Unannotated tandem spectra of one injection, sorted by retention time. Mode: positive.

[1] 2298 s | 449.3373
	123.155; 5
	142.152; 5
	151.129; 3
	189.076; 4
	230.078; 4
	259.243; 3
	308.365; 4
	323.301; 3
	325.299; 4
	331.784; 4
	349.064; 3
	361.252; 5
	364.951; 9
	376.461; 11
	385.368; 4
	389.278; 18
	391.229; 17
	404.441; 9
	406.135; 8
	407.068; 3
	408.229; 4
	411.281; 3
	414.443; 4
	417.937; 4
	419.456; 4
	431.450; 100
	432.514; 12
	433.344; 4

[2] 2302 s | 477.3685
	140.127; 4
	151.067; 4
	195.107; 4
	210.818; 5
	221.216; 5
	233.229; 6
	293.228; 8
	296.183; 4
	363.368; 4
	392.248; 7
	393.125; 10
	401.226; 4
	415.346; 6
	417.207; 14
	418.396; 4
	419.356; 10
	420.388; 17
	421.366; 23
	422.461; 5
	433.418; 8
	435.158; 5
	441.530; 4
	442.362; 6
	446.742; 6
	458.741; 18
	459.446; 100
	460.345; 59
	469.518; 6

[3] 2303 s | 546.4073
	225.098; 5
	238.977; 5
	278.271; 6
	295.832; 13
	299.280; 6
	309.285; 6
	311.320; 9
	321.367; 5
	329.310; 5
	347.417; 7
	349.239; 8
	423.474; 5
	431.424; 7
	458.065; 5
	461.140; 23
	473.437; 37
	474.917; 10
	485.772; 7
	486.553; 17
	487.484; 8
	489.662; 6
	503.381; 12
	509.584; 9
	511.517; 7
	524.254; 10
	528.624; 26
	529.480; 100
	538.504; 9

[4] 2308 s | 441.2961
	129.049; 6
	151.087; 4
	229.190; 3
	269.245; 10
	270.034; 8
	271.022; 5
	281.335; 7
	283.282; 11
	284.111; 4
	287.268; 7
	289.044; 5
	293.163; 5
	301.339; 6
	309.122; 10
	315.279; 56
	329.241; 4
	356.436; 26
	357.288; 17
	371.347; 8
	379.456; 10
	381.216; 22
	383.324; 16
	396.086; 5
	405.440; 11
	423.483; 100
	424.486; 31
	432.924; 7
	439.499; 4

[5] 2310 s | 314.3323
	254.260; 100

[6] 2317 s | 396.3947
	124.057; 3
	152.150; 4
	172.092; 4
	197.202; 5
	214.191; 8
	229.168; 4
	254.292; 5
	276.339; 3
	280.829; 8
	284.261; 8
	285.243; 3
	293.133; 6
	298.137; 8
	300.298; 4
	309.266; 4
	311.199; 11
	338.132; 4
	340.253; 5
	350.274; 3
	354.409; 4
	358.830; 6
	360.343; 3
	361.355; 4
	362.434; 4
	364.373; 6
	368.398; 13
	378.464; 100
	379.368; 27

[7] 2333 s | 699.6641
	283.328; 75
	295.191; 22
	369.362; 18
	411.464; 22
	455.465; 43
	478.459; 25
	483.553; 23
	518.653; 38
	519.738; 38
	521.853; 30
	527.611; 21
	529.707; 13
	530.693; 31
	611.532; 20
	612.617; 12
	614.310; 42
	615.108; 27
	619.617; 16
	623.577; 16
	629.460; 20
	637.452; 17
	641.497; 34
	655.306; 15
	656.353; 14
	664.734; 13
	681.580; 100
	682.524; 47
	683.706; 23

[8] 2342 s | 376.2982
	117.157; 97
	180.831; 98
	190.056; 98
	212.910; 94
	229.905; 92
	236.050; 100
	264.231; 91

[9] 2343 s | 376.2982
	107.028; 7
	111.128; 16
	124.097; 11
	137.011; 7
	165.112; 13
	169.209; 21
	191.237; 29
	195.143; 8
	231.183; 6
	236.214; 17
	239.224; 11
	247.997; 11
	271.257; 20
	284.262; 8
	291.094; 25
	291.959; 25
	293.266; 8
	299.363; 23
	316.215; 39
	318.853; 24
	321.258; 71
	331.306; 36
	340.230; 17
	345.276; 11
	350.248; 10
	358.313; 100
	359.214; 81
	372.255; 6

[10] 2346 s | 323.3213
	81.094; 4
	82.092; 3
	83.079; 4
	95.093; 4
	96.127; 2
	97.064; 7
	109.104; 3
	110.059; 2
	111.027; 3
	112.078; 4
	112.995; 3
	122.994; 4
	124.104; 3
	125.074; 3
	126.122; 2
	136.028; 2
	137.044; 2
	139.053; 2
	151.103; 2
	152.113; 2
	165.180; 2
	179.198; 3
	303.356; 9
	304.365; 28
	305.333; 100

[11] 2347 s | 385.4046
	149.077; 7
	161.072; 6
	171.013; 6
	173.155; 5
	217.257; 5
	227.200; 14
	237.196; 12
	241.192; 15
	255.320; 10
	260.249; 8
	267.183; 5
	271.147; 10
	277.228; 6
	279.187; 5
	292.870; 5
	303.295; 5
	311.239; 15
	323.273; 10
	325.309; 14
	329.306; 15
	338.903; 5
	339.654; 18
	343.332; 8
	357.420; 10
	367.320; 100
	368.307; 22
	369.453; 7
	383.250; 5

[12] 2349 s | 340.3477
	213.272; 2
	269.334; 2
	304.378; 8
	305.362; 48
	322.386; 14
	323.399; 100

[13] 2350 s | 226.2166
	72.062; 4
	81.105; 2
	86.093; 9
	97.106; 2
	114.098; 2
	121.045; 2
	128.099; 4
	135.061; 5
	137.042; 6
	141.116; 3
	142.024; 3
	150.122; 2
	156.191; 3
	166.070; 11
	167.098; 7
	191.163; 39
	208.137; 9
	209.125; 100

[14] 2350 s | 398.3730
	111.125; 35
	128.953; 55
	142.841; 36
	152.810; 31
	340.881; 100
	378.376; 41
	380.391; 96

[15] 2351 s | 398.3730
	95.042; 5
	128.097; 8
	162.025; 5
	193.197; 7
	193.999; 6
	199.157; 15
	204.110; 4
	209.134; 7
	218.104; 5
	232.077; 4
	233.184; 13
	272.230; 7
	274.231; 10
	284.254; 5
	286.280; 14
	294.203; 4
	299.190; 100
	300.245; 30
	309.383; 8
	310.245; 6
	313.072; 6
	314.162; 18
	339.278; 15
	353.094; 26
	353.836; 7
	356.402; 19
	381.433; 58
	396.430; 13

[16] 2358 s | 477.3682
	123.165; 4
	151.121; 11
	165.144; 6
	179.194; 4
	217.146; 4
	261.734; 5
	307.209; 5
	315.372; 5
	321.051; 4
	321.663; 4
	331.312; 5
	363.387; 7
	379.330; 4
	382.364; 13
	399.437; 5
	403.448; 9
	405.022; 6
	416.690; 8
	417.440; 12
	421.146; 5
	431.418; 13
	433.483; 5
	435.391; 10
	442.417; 9
	449.367; 13
	459.420; 100
	460.462; 74
	461.565; 7

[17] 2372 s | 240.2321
	81.056; 6
	86.099; 61
	100.092; 40
	110.960; 7
	127.085; 7
	133.998; 5
	137.065; 4
	138.088; 9
	139.120; 12
	141.070; 14
	148.018; 6
	151.102; 5
	154.115; 22
	155.142; 16
	164.169; 7
	167.192; 5
	176.182; 9
	180.116; 81
	181.162; 98
	182.174; 32
	193.203; 5
	195.151; 14
	197.162; 12
	205.240; 28
	207.004; 8
	213.034; 5
	222.199; 49
	223.240; 100

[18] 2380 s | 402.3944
	71.104; 10
	99.129; 10
	114.976; 100
	127.137; 8
	163.130; 7
	234.268; 9
	245.095; 11
	268.217; 8
	277.243; 6
	283.355; 88
	297.228; 8
	301.053; 7
	307.264; 13
	312.242; 6
	317.063; 9
	330.287; 13
	342.322; 11
	343.341; 19
	344.092; 15
	349.388; 7
	353.364; 9
	358.293; 5
	360.208; 11
	360.998; 8
	367.329; 10
	374.388; 7
	375.316; 6
	385.355; 70

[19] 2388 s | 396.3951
	123.051; 12
	151.167; 9
	164.097; 9
	168.109; 19
	209.206; 7
	211.087; 7
	223.173; 7
	267.165; 9
	286.355; 7
	308.306; 8
	309.333; 12
	310.316; 12
	311.122; 18
	312.120; 13
	313.943; 9
	319.257; 13
	320.319; 17
	322.276; 7
	324.264; 9
	337.399; 49
	339.219; 17
	340.413; 10
	351.422; 11
	352.342; 10
	353.392; 11
	364.742; 7
	378.458; 100
	379.367; 61

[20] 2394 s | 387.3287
	173.007; 7
	201.096; 47
	202.171; 3
	219.146; 5
	327.232; 2
	331.334; 4
	369.395; 100

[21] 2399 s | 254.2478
	81.007; 3
	86.094; 36
	98.117; 5
	123.149; 10
	128.879; 58
	136.064; 5
	139.017; 10
	151.151; 5
	155.194; 8
	164.166; 20
	169.094; 31
	177.995; 3
	180.146; 9
	194.133; 38
	195.129; 50
	196.131; 44
	197.080; 9
	199.160; 6
	208.252; 25
	212.235; 30
	219.258; 5
	220.265; 9
	221.230; 11
	236.262; 100
	237.262; 53

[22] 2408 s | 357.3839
	125.046; 24
	182.149; 24
	191.127; 38
	206.239; 29
	212.204; 21
	217.230; 24
	231.282; 25
	252.216; 20
	265.277; 46
	269.066; 75
	272.143; 43
	276.003; 20
	280.191; 100
	296.268; 78
	297.195; 76
	298.155; 49
	299.361; 24
	301.761; 35
	311.791; 31
	313.187; 20
	314.008; 21
	315.324; 24
	321.322; 39
	322.327; 63
	327.225; 25
	328.107; 25
	340.230; 30
	341.200; 48

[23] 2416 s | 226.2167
	95.086; 7
	108.028; 5
	119.074; 8
	123.069; 23
	124.161; 3
	128.837; 13
	135.112; 10
	136.004; 7
	137.173; 5
	138.163; 4
	139.104; 4
	139.931; 5
	141.082; 24
	142.092; 13
	142.858; 2
	148.110; 4
	150.087; 11
	152.182; 7
	153.090; 6
	155.134; 23
	156.130; 11
	166.121; 89
	167.219; 44
	171.101; 3
	183.083; 5
	184.115; 22
	208.168; 100
	209.213; 50

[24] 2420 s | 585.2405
	211.145; 22
	339.984; 14
	566.456; 2
	568.152; 100

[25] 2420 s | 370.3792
	106.086; 4
	116.880; 2
	142.122; 3
	149.045; 14
	149.068; 3
	150.044; 5
	156.138; 2
	162.840; 2
	195.036; 4
	282.052; 9
	300.062; 9
	317.997; 2
	324.326; 25
	325.329; 83
	352.357; 100

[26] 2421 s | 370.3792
	281.168; 4
	282.120; 9
	283.252; 3
	325.386; 13
	352.419; 100
	353.420; 8
	355.074; 12

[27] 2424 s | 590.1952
	189.121; 5
	191.120; 6
	263.271; 13
	296.034; 6
	315.184; 6
	364.363; 7
	365.224; 8
	381.200; 7
	407.361; 9
	425.441; 5
	433.270; 7
	449.548; 7
	503.328; 8
	505.166; 13
	507.800; 5
	529.796; 10
	530.494; 13
	531.635; 10
	532.368; 9
	534.188; 11
	538.592; 8
	545.845; 15
	554.311; 8
	571.648; 36
	572.637; 76
	573.546; 100
	580.648; 20
	581.352; 17

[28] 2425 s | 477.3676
	109.076; 7
	185.166; 6
	200.150; 7
	208.991; 8
	247.275; 8
	277.193; 9
	279.205; 7
	283.065; 6
	323.321; 6
	356.245; 6
	366.401; 7
	375.427; 11
	389.372; 11
	392.916; 21
	403.290; 25
	406.257; 6
	416.372; 10
	417.322; 23
	419.386; 15
	420.013; 8
	431.511; 28
	432.450; 18
	433.171; 6
	435.419; 9
	441.459; 23
	459.529; 100
	460.401; 60
	468.338; 8

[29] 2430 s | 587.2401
	137.035; 2
	211.108; 14
	212.219; 6
	213.136; 4
	340.093; 4
	341.106; 2
	342.044; 14
	527.449; 3
	529.108; 3
	551.555; 4
	567.828; 2
	568.734; 9
	569.546; 24
	570.273; 100
	579.468; 3

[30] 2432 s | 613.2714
	271.072; 13
	283.097; 13
	284.820; 10
	314.957; 10
	356.232; 13
	357.029; 32
	358.140; 56
	373.173; 12
	413.269; 20
	430.336; 10
	468.093; 17
	475.448; 14
	499.653; 16
	512.593; 20
	527.950; 34
	531.688; 14
	553.479; 40
	554.356; 15
	555.488; 24
	561.590; 11
	567.616; 19
	568.677; 29
	569.445; 15
	582.899; 9
	585.639; 13
	595.422; 100
	596.297; 47
	605.198; 12

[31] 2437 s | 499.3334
	387.208; 15
	443.271; 100
	499.333; 12

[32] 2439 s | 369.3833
	113.076; 3
	130.938; 3
	147.001; 5
	149.021; 8
	281.082; 46
	282.072; 6
	297.182; 3
	299.111; 13
	300.125; 5
	309.282; 3
	311.167; 5
	313.308; 2
	324.333; 100
	325.386; 18
	327.240; 8
	351.367; 19
	352.418; 10

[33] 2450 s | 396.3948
	111.106; 6
	184.106; 8
	194.079; 8
	203.129; 9
	221.105; 11
	223.252; 15
	240.163; 9
	281.185; 11
	282.340; 35
	283.214; 19
	296.280; 9
	298.294; 12
	300.265; 6
	310.945; 33
	312.330; 19
	318.189; 21
	322.354; 12
	333.233; 8
	336.328; 48
	338.040; 34
	342.290; 6
	352.421; 8
	354.429; 25
	361.400; 20
	369.228; 8
	376.337; 6
	379.428; 100
	380.726; 6

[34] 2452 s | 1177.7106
	884.799; 15
	885.833; 47
	886.795; 100
	1159.927; 5

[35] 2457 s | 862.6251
	520.625; 45
	538.566; 15
	655.548; 2
	677.683; 6
	682.749; 3
	700.761; 2
	764.272; 3
	775.598; 5
	785.813; 3
	803.558; 11
	844.694; 100
	845.297; 3

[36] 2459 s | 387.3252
	137.167; 3
	163.211; 5
	173.051; 18
	175.094; 5
	187.172; 3
	201.099; 100
	202.239; 6
	203.199; 5
	217.160; 3
	219.233; 10
	225.031; 3
	229.173; 4
	243.185; 8
	255.059; 3
	295.203; 3
	303.043; 5
	313.265; 11
	321.314; 3
	327.233; 3
	329.349; 4
	331.236; 30
	341.251; 3
	343.167; 7
	352.256; 51
	369.301; 41
	370.346; 58
	371.374; 3
	378.757; 4

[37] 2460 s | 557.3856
	195.188; 8
	237.285; 6
	238.080; 8
	258.189; 7
	267.093; 6
	323.339; 6
	325.295; 5
	343.399; 6
	369.404; 8
	441.408; 7
	459.502; 11
	469.433; 9
	472.235; 17
	473.340; 19
	483.486; 5
	497.451; 6
	499.521; 39
	501.249; 25
	514.589; 9
	520.712; 7
	522.028; 21
	522.730; 6
	523.602; 9
	525.727; 6
	539.470; 90
	540.601; 100
	546.598; 10
	549.289; 27

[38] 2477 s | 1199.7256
	336.179; 4
	336.962; 5
	551.950; 8
	629.485; 14
	711.336; 5
	729.899; 4
	734.564; 9
	835.727; 5
	868.894; 3
	885.925; 69
	886.848; 40
	893.897; 15
	905.378; 9
	906.789; 4
	919.516; 4
	931.553; 25
	978.596; 9
	1030.629; 12
	1091.325; 6
	1113.844; 26
	1114.656; 10
	1137.735; 5
	1181.844; 100
	1183.189; 34

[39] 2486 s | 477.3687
	102.132; 18
	137.061; 9
	207.151; 6
	218.236; 8
	226.918; 9
	233.188; 7
	237.302; 6
	263.300; 6
	305.233; 6
	357.212; 6
	392.201; 12
	393.063; 9
	415.390; 8
	417.379; 27
	418.443; 6
	421.368; 11
	431.720; 8
	432.479; 28
	433.438; 14
	436.287; 11
	437.120; 7
	441.386; 20
	443.376; 11
	449.201; 7
	458.686; 16
	459.459; 100
	460.345; 52
	461.799; 6

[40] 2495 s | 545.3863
	165.157; 4
	183.196; 6
	208.254; 5
	379.758; 4
	397.239; 5
	417.452; 8
	429.280; 7
	431.453; 5
	445.345; 10
	448.775; 10
	460.092; 22
	461.125; 17
	467.444; 7
	473.490; 4
	482.557; 4
	483.439; 8
	485.425; 12
	487.418; 26
	489.039; 13
	500.471; 25
	501.676; 20
	502.580; 6
	509.351; 20
	516.531; 8
	526.688; 22
	527.602; 100
	529.601; 10
	532.801; 5

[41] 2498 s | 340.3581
	81.086; 4
	97.098; 6
	98.075; 2
	109.096; 4
	111.059; 11
	140.063; 4
	151.180; 4
	152.175; 3
	184.090; 3
	213.224; 2
	248.251; 2
	253.267; 3
	256.109; 3
	263.717; 3
	267.284; 26
	268.325; 75
	269.336; 5
	282.076; 4
	284.343; 100
	294.366; 4
	297.207; 2
	298.673; 2
	309.334; 3
	323.353; 48

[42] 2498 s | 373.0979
	128.954; 4
	246.960; 3
	266.999; 3
	267.999; 3
	268.996; 15
	285.009; 11
	286.010; 11
	287.007; 51
	357.068; 100

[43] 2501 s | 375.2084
	270.279; 3
	290.935; 2
	315.265; 2
	317.094; 4
	319.165; 100
	320.225; 10
	330.376; 2
	357.368; 16
	359.021; 83

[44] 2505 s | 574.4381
	236.294; 20
	240.291; 13
	255.299; 13
	272.286; 13
	311.369; 34
	313.385; 29
	322.383; 14
	369.439; 15
	414.460; 13
	427.480; 17
	477.744; 16
	487.481; 26
	489.341; 29
	490.246; 32
	500.675; 14
	512.407; 17
	514.528; 44
	515.546; 63
	516.438; 16
	518.572; 33
	519.526; 16
	530.601; 13
	532.128; 17
	533.197; 17
	539.453; 14
	556.537; 100
	557.446; 58
	565.168; 13

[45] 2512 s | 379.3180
	111.025; 5
	123.145; 4
	169.052; 2
	175.201; 2
	181.186; 3
	205.150; 4
	209.256; 4
	211.259; 9
	239.250; 7
	249.312; 6
	250.133; 3
	253.276; 4
	268.190; 2
	277.264; 3
	293.354; 3
	295.268; 7
	305.297; 4
	308.182; 3
	320.345; 3
	323.363; 5
	324.359; 2
	327.652; 3
	337.066; 4
	347.247; 3
	361.395; 100
	362.229; 12

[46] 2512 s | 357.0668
	128.953; 1
	267.000; 3
	267.999; 3
	268.996; 9
	270.976; 1
	285.010; 11
	286.010; 8
	287.007; 32
	338.334; 1
	357.068; 100

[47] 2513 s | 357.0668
	95.003; 3
	189.122; 8
	194.938; 4
	200.996; 4
	203.102; 7
	205.085; 5
	245.197; 6
	259.304; 3
	267.014; 24
	268.114; 10
	268.940; 100
	270.047; 8
	270.969; 12
	283.143; 7
	284.989; 11
	285.978; 9
	287.042; 66
	294.140; 6
	296.328; 6
	297.233; 6
	298.961; 8
	301.311; 8
	312.265; 6
	321.059; 3
	338.412; 19
	339.235; 26
	340.121; 6
	341.028; 17

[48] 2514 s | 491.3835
	178.146; 7
	179.046; 10
	180.085; 4
	221.183; 5
	221.935; 3
	239.112; 4
	257.139; 4
	269.257; 3
	270.247; 11
	329.176; 3
	333.321; 7
	336.186; 5
	371.364; 11
	379.464; 4
	391.283; 6
	393.335; 7
	395.293; 4
	406.101; 4
	421.304; 3
	431.423; 26
	433.443; 43
	446.505; 5
	449.420; 9
	455.437; 15
	463.444; 7
	470.758; 3
	473.457; 100
	474.479; 3

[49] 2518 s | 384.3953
	82.033; 9
	90.109; 9
	129.026; 11
	164.185; 11
	175.161; 16
	176.121; 10
	182.115; 11
	185.157; 20
	210.262; 13
	210.955; 13
	247.167; 13
	248.264; 15
	255.203; 18
	273.307; 22
	297.352; 12
	298.355; 22
	306.182; 12
	310.382; 100
	321.262; 10
	325.314; 23
	327.109; 13
	328.392; 14
	337.113; 61
	339.345; 62
	342.159; 30
	349.342; 20
	350.376; 20
	354.425; 17

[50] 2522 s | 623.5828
	228.149; 3
	285.350; 3
	286.235; 100
	337.297; 7
	339.352; 14
	547.629; 38
	605.572; 4

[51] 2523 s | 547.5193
	209.195; 2
	210.111; 100
	227.123; 26
	512.502; 4
	529.480; 4
	530.555; 65
	531.643; 3

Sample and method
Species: Homo sapiens
Instrument: LTQ Orbitrap Velos
Treatment: mock infection (no virus)
Method: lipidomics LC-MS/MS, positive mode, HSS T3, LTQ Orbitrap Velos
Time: 48 h
Material: primary lung fibroblasts
Study: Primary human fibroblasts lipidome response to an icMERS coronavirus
